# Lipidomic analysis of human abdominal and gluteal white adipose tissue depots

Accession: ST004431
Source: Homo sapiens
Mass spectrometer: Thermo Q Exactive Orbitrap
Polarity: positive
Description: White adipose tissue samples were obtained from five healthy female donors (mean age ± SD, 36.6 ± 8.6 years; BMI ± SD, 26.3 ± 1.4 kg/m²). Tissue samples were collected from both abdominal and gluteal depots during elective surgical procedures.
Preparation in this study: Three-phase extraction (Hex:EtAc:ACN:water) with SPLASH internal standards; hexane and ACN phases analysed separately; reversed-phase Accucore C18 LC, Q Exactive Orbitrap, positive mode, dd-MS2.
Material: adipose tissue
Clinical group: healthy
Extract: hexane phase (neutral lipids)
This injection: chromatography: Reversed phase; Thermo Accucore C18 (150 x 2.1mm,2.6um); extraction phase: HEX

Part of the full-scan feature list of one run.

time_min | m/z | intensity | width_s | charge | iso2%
17.16 | 937.726 | 1.0e6 | 16 | 1 | -
17.16 | 942.756 | 1.0e6 | 19 | 1 | -
17.16 | 844.706 | 6.2e5 | 13 | 1 | -
17.16 | 859.680 | 3.4e5 | 66 | - | -
17.16 | 856.705 | 3.4e5 | 75 | - | -
17.16 | 637.470 | 1.3e5 | 27 | - | -
17.21 | 850.751 | 6.7e5 | 16 | 1 | -
17.21 | 769.560 | 2.6e5 | 24 | - | -
17.21 | 795.724 | 2.5e5 | 13 | - | -
17.21 | 312.254 | 1.5e5 | 16 | - | -
17.25 | 547.473 | 1.2e6 | 21 | - | -
17.25 | 828.593 | 5.4e5 | 18 | 1 | -
17.25 | 801.576 | 3.7e5 | 16 | - | -
17.25 | 821.744 | 3.0e5 | 24 | - | -
17.25 | 403.233 | 2.8e5 | 120 | - | -
17.30 | 911.712 | 1.5e6 | 19 | 1 | -
17.30 | 942.810 | 6.7e5 | 69 | 1 | -
17.30 | 822.756 | 4.9e5 | 801 | - | -
17.30 | 852.713 | 3.5e5 | 76 | - | -
17.30 | 911.755 | 2.7e5 | 37 | - | -
17.30 | 769.703 | 2.5e5 | 11 | - | -
17.30 | 879.591 | 2.5e5 | 11 | - | -
17.30 | 722.637 | 2.3e5 | 13 | - | -
17.30 | 255.232 | 2.0e5 | 289 | - | -
17.34 | 863.635 | 1.5e6 | 16 | - | -
17.34 | 808.704 | 1.5e6 | 24 | 1 | -
17.34 | 549.489 | 1.0e6 | 26 | - | -
17.34 | 790.791 | 8.9e5 | 24 | - | -
17.34 | 312.363 | 6.2e5 | 577 | - | -
17.34 | 931.623 | 3.4e5 | 29 | - | -
17.38 | 573.490 | 6.7e5 | 16 | 1 | -
17.38 | 295.227 | 6.4e5 | 1063 | - | -
17.38 | 601.520 | 5.4e5 | 29 | - | -
17.38 | 773.666 | 5.4e5 | 13 | - | -
17.38 | 853.609 | 5.4e5 | 18 | - | -
17.38 | 548.477 | 4.8e5 | 26 | - | -
17.38 | 350.327 | 2.9e5 | 67 | - | -
17.38 | 999.610 | 2.5e5 | 24 | - | -
17.38 | 724.613 | 1.9e5 | 53 | - | -
17.43 | 733.576 | 1.6e6 | 16 | 1 | -
17.43 | 782.687 | 8.1e5 | 18 | 1 | -
17.43 | 858.720 | 6.6e5 | 75 | - | -
17.43 | 827.591 | 5.9e5 | 32 | - | -
17.43 | 259.154 | 4.0e5 | 172 | - | -
17.43 | 855.609 | 3.9e5 | 34 | - | -
17.43 | 853.712 | 2.5e5 | 37 | - | -
17.43 | 618.350 | 2.4e5 | 209 | - | -
17.47 | 930.813 | 1.5e6 | 13 | 1 | -
17.47 | 889.651 | 1.5e6 | 18 | 1 | -
17.47 | 575.505 | 1.2e6 | 18 | 1 | -
17.47 | 787.611 | 1.2e6 | 37 | 1 | -
17.47 | 523.473 | 1.1e6 | 18 | - | -
17.47 | 817.776 | 7.5e5 | 31 | - | -
17.47 | 545.458 | 6.8e5 | 31 | 1 | -
17.47 | 935.765 | 5.5e5 | 11 | - | -
17.47 | 293.212 | 4.8e5 | 759 | - | -
17.47 | 957.639 | 4.7e5 | 21 | - | -
17.47 | 550.492 | 3.8e5 | 24 | - | -
17.47 | 646.381 | 3.6e5 | 340 | - | -
17.47 | 905.610 | 3.3e5 | 21 | - | -
17.47 | 973.596 | 3.1e5 | 26 | - | -
17.47 | 948.775 | 3.1e5 | 50 | - | -
17.47 | 1025.624 | 2.8e5 | 21 | - | -
17.47 | 600.469 | 2.5e5 | 86 | - | -
17.47 | 277.217 | 2.3e5 | 16 | - | -
17.47 | 453.326 | 1.9e5 | 442 | - | -
17.51 | 932.831 | 1.2e6 | 13 | 1 | -
17.51 | 816.812 | 8.4e5 | 29 | - | -
17.51 | 852.765 | 8.2e5 | 18 | 1 | 28
17.51 | 816.606 | 6.7e5 | 31 | 1 | -
17.51 | 816.582 | 4.2e5 | 29 | - | -
17.51 | 805.634 | 3.7e5 | 11 | - | -
17.51 | 881.628 | 3.5e5 | 37 | - | -
17.51 | 251.201 | 3.2e5 | 460 | - | -
17.51 | 764.544 | 2.9e5 | 24 | - | -
17.51 | 460.364 | 1.9e5 | 56 | - | -
17.51 | 265.180 | 1.7e5 | 64 | - | -
17.51 | 288.922 | 1.5e5 | 16 | - | -
17.56 | 880.793 | 8.0e5 | 37 | 1 | -
17.56 | 968.774 | 6.0e5 | 18 | 1 | -
17.56 | 854.610 | 5.8e5 | 32 | - | -
17.56 | 269.212 | 5.4e5 | 1101 | - | -
17.56 | 879.622 | 4.6e5 | 26 | - | -
17.56 | 747.653 | 3.8e5 | 26 | - | -
17.56 | 399.251 | 3.1e5 | 106 | - | -
17.56 | 825.699 | 3.0e5 | 24 | - | -
17.56 | 636.667 | 2.3e5 | 11 | - | -
17.60 | 863.692 | 1.6e6 | 10 | 1 | 24
17.60 | 816.773 | 1.2e6 | 34 | - | -
17.60 | 915.669 | 8.5e5 | 18 | 1 | -
17.60 | 908.753 | 4.8e5 | 13 | - | -
17.60 | 906.642 | 3.3e5 | 34 | - | -
17.65 | 909.752 | 1.1e6 | 21 | - | -
17.65 | 774.664 | 9.2e5 | 16 | 1 | -
17.65 | 842.792 | 9.0e5 | 24 | 1 | -
17.65 | 578.524 | 5.1e5 | 16 | - | -
17.65 | 842.832 | 4.8e5 | 16 | - | -
17.65 | 880.628 | 4.8e5 | 37 | - | -
17.65 | 343.296 | 2.6e5 | 37 | - | -
17.65 | 419.248 | 2.6e5 | 299 | - | -
